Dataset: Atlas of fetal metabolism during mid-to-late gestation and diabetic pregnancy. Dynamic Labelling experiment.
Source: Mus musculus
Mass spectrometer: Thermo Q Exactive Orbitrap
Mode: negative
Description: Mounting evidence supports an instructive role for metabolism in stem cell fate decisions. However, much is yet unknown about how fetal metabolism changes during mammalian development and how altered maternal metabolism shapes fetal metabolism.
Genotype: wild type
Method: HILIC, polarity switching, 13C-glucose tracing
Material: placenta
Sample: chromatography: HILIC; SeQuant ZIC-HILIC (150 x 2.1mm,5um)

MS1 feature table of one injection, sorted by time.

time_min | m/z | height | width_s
1.63 | 311.1680 | 5.2e6 | 9
1.63 | 325.1835 | 5.1e6 | 13
1.63 | 485.2812 | 3.4e6 | 13
1.63 | 265.1473 | 2.5e6 | 12
1.63 | 339.1990 | 2.4e6 | 13
1.63 | 885.5474 | 1.1e6 | 9
1.69 | 255.2323 | 5.4e7 | 12
1.69 | 283.2636 | 2.5e7 | 12
1.69 | 281.2481 | 1.3e7 | 12
1.69 | 303.2323 | 8.8e6 | 12
1.69 | 279.2324 | 8.5e6 | 12
1.69 | 253.2166 | 2.3e6 | 12
1.69 | 484.3632 | 1.9e6 | 15
1.69 | 447.1332 | 1.7e6 | 9
1.69 | 392.2105 | 1.6e6 | 15
1.69 | 297.1523 | 1.6e6 | 12
1.69 | 697.2895 | 1.3e6 | 12
1.69 | 390.1946 | 1.3e6 | 12
1.69 | 482.3474 | 1.1e6 | 15
1.69 | 328.2357 | 9.6e5 | 12
1.69 | 295.2273 | 9.5e5 | 15
1.69 | 564.3426 | 8.3e5 | 12
1.69 | 410.2211 | 6.4e5 | 12
1.69 | 269.2480 | 6.2e5 | 12
1.69 | 305.2479 | 6.0e5 | 12
1.69 | 512.3579 | 5.9e5 | 12
1.69 | 466.3525 | 5.7e5 | 15
1.69 | 241.2166 | 5.6e5 | 12
1.69 | 496.3632 | 5.3e5 | 12
1.69 | 271.2274 | 5.0e5 | 12
1.69 | 386.2538 | 5.0e5 | 11
1.69 | 376.2153 | 4.9e5 | 12
1.69 | 480.3315 | 4.7e5 | 12
1.69 | 608.4865 | 3.3e5 | 12
1.74 | 227.2008 | 1.7e7 | 11
1.74 | 342.2276 | 1.4e7 | 14
1.74 | 465.3683 | 2.8e6 | 11
1.74 | 297.2428 | 2.2e6 | 11
1.74 | 311.2223 | 1.6e6 | 14
1.74 | 470.3473 | 1.3e6 | 11
